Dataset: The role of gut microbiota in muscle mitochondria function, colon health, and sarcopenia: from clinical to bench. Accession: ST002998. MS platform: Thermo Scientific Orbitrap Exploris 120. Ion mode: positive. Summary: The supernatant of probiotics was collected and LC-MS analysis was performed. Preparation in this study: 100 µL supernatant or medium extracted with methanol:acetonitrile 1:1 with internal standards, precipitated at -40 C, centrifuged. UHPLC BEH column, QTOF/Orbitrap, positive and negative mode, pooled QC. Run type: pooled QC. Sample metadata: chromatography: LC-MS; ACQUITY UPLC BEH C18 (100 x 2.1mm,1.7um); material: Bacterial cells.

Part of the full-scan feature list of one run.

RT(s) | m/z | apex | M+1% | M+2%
172 | 75.0 | 6.1e5 | - | -
172 | 89.5 | 5.7e5 | - | -
173 | 518.3 | 4.0e6 | - | -
173 | 601.3 | 3.4e6 | 33 | -
173 | 827.4 | 3.3e6 | 45 | -
173 | 465.3 | 2.6e6 | 23 | -
173 | 604.3 | 2.3e6 | 32 | -
173 | 70.1 | 1.7e6 | - | -
173 | 856.9 | 1.2e6 | - | -
173 | 417.2 | 1.0e6 | - | -
173 | 227.1 | 9.1e5 | - | -
173 | 776.5 | 8.8e5 | - | -
173 | 885.9 | 8.4e5 | - | -
173 | 789.4 | 8.1e5 | - | -
173 | 546.3 | 6.6e5 | - | -
173 | 900.9 | 5.9e5 | - | -
173 | 871.9 | 5.7e5 | - | -
173 | 857.2 | 5.5e5 | - | -
173 | 886.5 | 5.3e5 | - | -
173 | 129.1 | 5.0e5 | - | -
173 | 900.5 | 4.5e5 | - | -
173 | 901.2 | 4.3e5 | - | -
173 | 289.1 | 3.3e6 | - | -
173 | 415.3 | 2.3e6 | - | -
173 | 427.2 | 2.2e6 | 46 | -
173 | 371.2 | 2.1e6 | 18 | -
173 | 288.2 | 1.3e6 | - | -
173 | 441.2 | 1.2e6 | - | -
173 | 165.1 | 7.9e5 | - | -
173 | 886.2 | 7.3e5 | - | -
173 | 915.6 | 5.7e5 | - | -
173 | 449.2 | 5.1e5 | - | -
173 | 623.3 | 5.1e5 | - | -
174 | 442.3 | 6.6e6 | 21 | -
174 | 271.2 | 1.6e6 | - | -
174 | 598.3 | 9.2e5 | 40 | -
174 | 421.3 | 8.2e5 | - | -
174 | 915.9 | 4.6e5 | - | -
175 | 1122.6 | 5.7e6 | 63 | 24
175 | 464.2 | 1.9e6 | - | -
